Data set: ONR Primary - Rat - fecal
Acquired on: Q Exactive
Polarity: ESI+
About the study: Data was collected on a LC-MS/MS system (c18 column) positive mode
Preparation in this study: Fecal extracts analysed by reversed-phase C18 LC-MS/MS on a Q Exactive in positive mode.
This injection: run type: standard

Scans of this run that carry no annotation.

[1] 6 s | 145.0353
[
[122.0194,100]
[84.9599,57]
[121.9664,21]
[102.9705,8]
[97.0078,7]
[85.9631,2]
]

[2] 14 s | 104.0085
[
[84.9599,100]
[97.0078,40]
[56.9654,20]
[71.9522,16]
[58.0657,15]
[78.9976,9]
[86.9932,6]
[60.9871,3]
[60.0813,3]
]

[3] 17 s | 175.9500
[
[84.9599,100]
[152.9388,26]
[102.9704,25]
[116.9623,25]
[134.9726,22]
[151.9389,15]
[133.9649,13]
[125.0025,8]
[143.9973,8]
[115.9542,7]
[93.9018,7]
[120.9651,7]
[170.9490,6]
[153.9373,6]
[75.9358,4]
[114.9565,4]
[106.9921,4]
[91.9137,4]
[151.9759,4]
[131.1422,3]
]

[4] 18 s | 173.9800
[
[149.9599,100]
[117.9698,67]
[113.9638,49]
[118.9674,38]
[131.9743,33]
[159.0138,25]
[72.9374,24]
[150.0142,24]
[75.9358,21]
[149.9403,16]
[140.9858,16]
[151.9390,15]
[93.9461,15]
[141.9841,14]
[122.0193,14]
[133.9649,12]
[115.9545,7]
[159.9693,7]
[132.0811,7]
[90.9477,6]
[58.9332,5]
[141.9588,5]
[116.9522,5]
[56.9428,5]
[92.9942,5]
[160.0146,4]
[148.9777,4]
[128.0193,4]
[150.9566,4]
[146.9615,4]
[99.0031,4]
[130.9819,4]
[132.9571,3]
[130.1631,3]
]

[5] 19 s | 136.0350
[
[122.0194,100]
[136.0350,36]
[113.0191,35]
[84.9599,30]
[76.9332,18]
[117.9595,16]
[99.0033,11]
[97.0077,10]
[75.9358,8]
[94.9436,7]
[90.9478,6]
[93.9461,3]
[72.9374,3]
[121.0886,3]
[104.0088,2]
[102.9704,2]
[91.0546,2]
[121.9662,2]
[120.9808,2]
]

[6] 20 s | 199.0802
[
[74.0968,100]
[138.0277,61]
[116.9621,54]
[134.9727,44]
[84.9601,39]
[100.0759,24]
[199.0805,21]
[75.9357,9]
[143.9978,7]
[139.0476,7]
[195.9572,6]
[146.9469,5]
]

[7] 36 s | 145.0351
[
[122.0193,100]
[84.9598,52]
[121.9662,22]
[102.9703,8]
[97.0077,7]
[104.0088,4]
[85.9633,2]
[120.9809,2]
[62.9295,2]
]

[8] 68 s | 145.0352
[
[122.0193,100]
[84.9598,60]
[121.9662,15]
[97.0077,8]
[102.9707,7]
[62.9296,4]
[120.9809,2]
[85.9632,2]
]

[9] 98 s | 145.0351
[
[122.0192,100]
[84.9598,66]
[121.9664,15]
[102.9704,12]
[97.0075,9]
[85.9633,3]
[62.9295,2]
[104.0088,2]
]

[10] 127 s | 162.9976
[
[84.9599,100]
[139.9821,85]
[116.9661,30]
[80.9453,28]
[102.9705,19]
[140.0309,6]
[100.0247,6]
[120.9811,5]
[98.9555,4]
[98.8834,4]
]

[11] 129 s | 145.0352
[
[122.0193,100]
[84.9598,40]
[121.9662,20]
[97.0078,8]
[102.9705,8]
[62.9294,4]
[104.0089,2]
]

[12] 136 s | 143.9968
[
[84.9599,100]
[120.0236,24]
[102.9703,17]
[122.0192,17]
[121.9660,6]
[97.0077,6]
[120.9809,6]
[79.0182,5]
[88.0232,3]
[56.9652,2]
]

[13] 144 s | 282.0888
[
[206.0391,100]
[124.0870,61]
[158.0070,46]
[108.0444,35]
[282.0898,18]
[125.0907,13]
[207.0428,12]
[205.0468,12]
[109.0479,7]
[68.0499,7]
[213.1139,7]
[204.0439,7]
[122.0713,5]
[159.0107,5]
[157.0152,5]
[92.0495,4]
[156.0116,4]
[214.1156,3]
[188.0279,3]
[215.1194,2]
[126.0935,2]
[95.0601,2]
]

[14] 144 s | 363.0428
[
[353.0589,100]
[363.0443,44]
[335.0504,39]
[208.0392,17]
[323.0559,16]
[354.0600,9]
[84.9597,9]
[96.0503,8]
[149.1499,7]
[95.8899,7]
[154.9834,7]
[296.1272,7]
[201.1055,7]
]

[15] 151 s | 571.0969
[
[301.0728,100]
[293.0137,22]
[302.0740,11]
[432.4461,2]
]

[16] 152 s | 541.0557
[
[156.0112,100]
[271.0323,60]
[108.0444,12]
[238.8920,7]
[100.9590,6]
]

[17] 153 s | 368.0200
[
[345.0000,100]
[363.0117,19]
[326.9870,14]
[272.0003,5]
[230.7996,4]
[314.9094,4]
[91.9106,4]
[114.0034,4]
]

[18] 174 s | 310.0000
[
[282.0771,100]
[238.0869,86]
[210.0551,15]
[280.0120,14]
]

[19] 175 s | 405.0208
[
[358.9893,100]
[377.0006,21]
[340.9807,12]
[112.0170,5]
[67.0307,4]
]

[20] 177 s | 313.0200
[
[184.0065,100]
[313.0154,39]
[136.0392,25]
[120.0446,21]
[148.0505,18]
[93.0336,18]
[248.9010,15]
[65.0389,11]
[266.9107,11]
[130.0168,11]
[192.9106,8]
[84.9598,8]
[138.0546,5]
[185.0104,4]
[174.9012,4]
[108.0446,3]
[220.9055,3]
[294.0905,2]
[68.0497,2]
[157.1441,2]
[191.9899,2]
[223.9055,2]
]

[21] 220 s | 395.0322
[
[385.0494,100]
[367.0384,81]
[355.0463,32]
[352.0135,8]
[370.0261,6]
[386.0533,6]
[349.0317,5]
[83.9489,4]
[199.8508,4]
[101.9684,3]
[67.0474,3]
[51.0403,3]
]

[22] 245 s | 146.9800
[
[123.9644,100]
[124.0150,74]
[64.9276,18]
[122.0191,6]
[88.9526,5]
[64.9549,4]
]

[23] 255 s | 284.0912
[
[284.0916,100]
[228.1027,6]
[80.9480,2]
[157.0146,1]
[120.0925,1]
[89.0600,1]
[55.9396,1]
]

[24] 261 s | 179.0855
[
[179.0855,100]
[56.9653,11]
[97.9914,5]
[116.0019,4]
[119.0494,2]
[113.9639,2]
[134.0122,1]
[155.9747,1]
[72.9374,1]
[58.0657,1]
]

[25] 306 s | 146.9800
[
[123.9644,100]
[124.0151,52]
[64.9279,15]
[105.9541,12]
[142.0262,4]
[122.0197,4]
[146.9814,4]
[119.0855,3]
[112.8505,2]
]

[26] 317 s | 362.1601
[
[362.1604,100]
[90.9769,20]
[246.1137,10]
[274.1078,8]
[91.9130,7]
[311.2808,7]
[230.0800,5]
[179.0650,5]
[179.9184,5]
[158.9643,5]
]

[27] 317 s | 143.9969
[
[79.0182,100]
[121.9662,53]
[84.9599,50]
[88.0233,49]
[122.0194,29]
[70.0130,18]
[56.9654,10]
[120.0237,8]
[102.9705,8]
[103.9558,8]
[62.9296,8]
[60.9582,7]
[97.0079,5]
[97.0288,2]
]

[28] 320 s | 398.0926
[
[398.0912,100]
[316.0856,64]
[276.0910,20]
[334.0968,16]
[298.0753,13]
[258.0800,13]
[370.0610,10]
[328.0860,10]
[360.0747,8]
[64.9779,5]
[317.0894,4]
[158.9150,2]
[80.9483,2]
[59.0893,2]
[50.9476,2]
]

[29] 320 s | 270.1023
[
[270.1025,100]
[213.1104,41]
[185.1155,17]
[214.1133,8]
[212.1071,8]
[184.1121,6]
[241.1055,3]
[186.1188,3]
]

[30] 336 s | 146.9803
[
[123.9644,100]
[124.0149,49]
[64.9277,23]
[105.9541,15]
[146.9805,4]
[122.0198,4]
]

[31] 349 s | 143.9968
[
[79.0181,100]
[121.9662,59]
[88.0232,49]
[84.9599,24]
[70.0128,21]
[122.0193,17]
[62.9295,11]
[103.9556,7]
[56.9652,7]
[102.9701,5]
[60.9582,4]
[120.0241,3]
]

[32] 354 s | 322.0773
[
[299.0612,100]
[300.0616,16]
[281.0512,16]
[283.0300,7]
[293.8402,4]
[135.9815,4]
[194.9269,3]
[78.9953,3]
]

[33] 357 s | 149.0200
[
[149.0235,100]
[121.0285,32]
[105.0335,30]
]

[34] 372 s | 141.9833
[
[79.0181,100]
[118.9673,62]
[88.0233,61]
[70.0128,20]
[72.9374,12]
[59.9308,12]
[56.9651,11]
[75.1004,9]
[60.9582,7]
[113.9637,5]
[100.9569,5]
[90.9479,5]
[58.9613,4]
[56.9426,4]
[97.0284,4]
[116.9720,4]
[74.0967,4]
[60.0447,3]
[59.0749,3]
]

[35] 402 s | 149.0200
[
[149.0235,100]
[121.0287,27]
[105.0340,5]
[141.8847,3]
[114.1120,3]
[56.0117,3]
]

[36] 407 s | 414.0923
[
[414.0930,100]
[64.9778,34]
[90.9767,13]
[80.9483,12]
[197.1400,7]
[181.0959,6]
[54.0040,5]
]

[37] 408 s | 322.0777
[
[299.0616,100]
[300.0618,13]
[281.0503,12]
[283.0308,10]
]

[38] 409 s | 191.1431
[
[191.1430,100]
[149.0238,60]
[150.0266,40]
[167.0555,36]
[169.0350,26]
[168.0563,12]
[165.0807,7]
[149.0441,6]
]

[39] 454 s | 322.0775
[
[299.0615,100]
[300.0622,15]
[283.0302,13]
[281.0504,11]
]

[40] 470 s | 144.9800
[
[121.9662,100]
[62.9295,20]
[103.9556,10]
[144.9822,5]
]
